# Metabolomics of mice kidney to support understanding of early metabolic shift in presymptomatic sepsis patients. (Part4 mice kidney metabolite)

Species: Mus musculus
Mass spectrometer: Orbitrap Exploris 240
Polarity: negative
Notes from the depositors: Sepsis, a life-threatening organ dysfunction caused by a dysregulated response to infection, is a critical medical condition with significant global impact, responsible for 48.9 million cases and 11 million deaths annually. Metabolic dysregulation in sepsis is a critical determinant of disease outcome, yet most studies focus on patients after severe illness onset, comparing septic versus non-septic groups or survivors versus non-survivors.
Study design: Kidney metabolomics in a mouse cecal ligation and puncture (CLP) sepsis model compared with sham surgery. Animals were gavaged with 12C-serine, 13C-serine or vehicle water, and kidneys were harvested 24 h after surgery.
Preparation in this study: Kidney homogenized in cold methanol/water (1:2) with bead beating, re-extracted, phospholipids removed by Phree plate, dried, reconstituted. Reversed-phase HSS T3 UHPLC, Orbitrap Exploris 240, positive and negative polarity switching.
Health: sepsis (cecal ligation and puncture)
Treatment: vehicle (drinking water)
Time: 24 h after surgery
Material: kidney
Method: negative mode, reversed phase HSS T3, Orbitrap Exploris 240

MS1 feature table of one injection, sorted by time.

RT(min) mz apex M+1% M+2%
7.29 241.039 2.2e5 - -
7.29 125.097 1.7e5 - -
7.29 339.956 1.5e5 - -
7.29 209.079 1.0e5 - -
7.29 270.020 9.1e4 - -
7.29 332.020 8.9e4 - -
7.29 568.335 8.5e4 - -
7.29 224.027 8.0e4 - -
7.29 617.352 7.4e4 - -
7.30 186.114 1.7e5 - -
7.30 504.283 1.2e5 - -
7.30 510.330 7.6e4 34 -
7.31 696.394 1.3e5 - -
7.32 487.314 3.8e5 21 -
7.32 503.252 3.6e5 33 -
7.32 555.302 3.5e5 26 -
7.32 477.286 2.9e5 - -
7.32 441.308 2.3e5 - -
7.32 504.304 1.7e5 - -
7.32 424.224 1.1e5 - -
7.32 348.051 1.1e5 - -
7.32 747.406 8.3e4 38 -
7.33 402.261 1.4e5 24 -
7.33 356.255 1.4e5 16 -
7.34 717.394 3.5e5 40 -
7.34 734.410 2.7e5 40 9
7.34 145.087 9.7e4 - -
7.37 214.145 2.5e5 - -
7.38 656.295 2.6e5 - -
7.38 542.303 2.0e5 28 -
7.38 605.298 1.9e5 24 -
7.38 578.279 1.6e5 - -
7.38 588.307 1.0e5 - -
7.38 601.285 9.8e4 - -
7.39 334.190 4.9e5 16 32
7.39 253.192 4.0e5 14 -
7.39 236.096 3.3e5 - -
7.39 255.062 9.9e4 - -
7.39 371.255 8.9e4 - -
7.39 357.196 8.4e4 - -
7.40 661.407 5.4e5 37 40
7.40 223.028 5.2e5 - -
7.40 89.024 4.3e5 - -
7.40 684.413 2.6e5 30 -
7.40 241.073 1.8e5 - -
7.40 241.039 1.3e5 - -
7.40 757.381 7.8e4 - -
7.41 739.423 5.6e5 43 -
7.41 688.426 4.1e5 37 -
7.41 287.198 3.8e5 15 -
7.41 609.398 1.5e5 36 -
7.41 185.082 1.4e5 - -
7.41 385.962 8.4e4 - -
7.42 309.101 4.5e5 14 -
7.43 554.392 1.1e5 - -
7.46 299.026 5.0e5 - -
7.46 300.026 1.0e5 - -
7.46 416.277 1.0e5 19 -
7.47 471.283 9.4e4 - -
7.48 386.230 2.5e5 19 -
7.48 501.330 1.7e5 27 -
7.48 500.223 1.2e5 - -
7.48 569.317 1.1e5 29 -
7.48 720.883 1.0e5 - -
7.48 432.235 9.3e4 - -
7.48 455.324 8.8e4 - -
7.49 165.979 2.2e5 - -
7.50 201.113 5.0e5 11 -
7.51 168.103 7.4e4 - -
7.52 435.958 3.3e5 - -
7.53 655.368 1.5e5 29 -
7.53 420.214 1.1e5 - -
7.53 185.118 1.1e5 - -
7.53 701.373 1.0e5 43 -
7.53 691.344 7.7e4 - -
7.55 518.179 2.5e5 - -
7.55 467.182 1.2e5 - -
7.55 440.163 1.1e5 - -
7.55 188.951 7.7e4 - -
7.56 228.160 3.2e5 - -
7.56 269.046 3.0e5 - -
7.56 515.345 8.4e4 - -
7.57 89.024 3.9e5 - -
7.58 250.976 1.9e5 - -
7.58 417.213 1.0e5 43 -
7.59 345.155 1.3e5 - -
7.59 134.987 9.7e4 - -
7.59 152.035 8.8e4 - -
7.59 287.150 8.4e4 - -
7.61 309.101 5.0e5 13 -
7.64 221.082 8.8e4 - -
7.65 404.188 1.6e5 34 -
7.65 614.414 1.4e5 - -
7.65 568.408 1.3e5 - -
7.65 682.401 1.2e5 - -
7.65 604.385 9.5e4 - -
7.68 215.129 5.6e5 11 -
7.68 299.198 4.5e5 16 -
7.68 431.229 3.5e5 19 -
7.69 329.085 1.3e5 - -
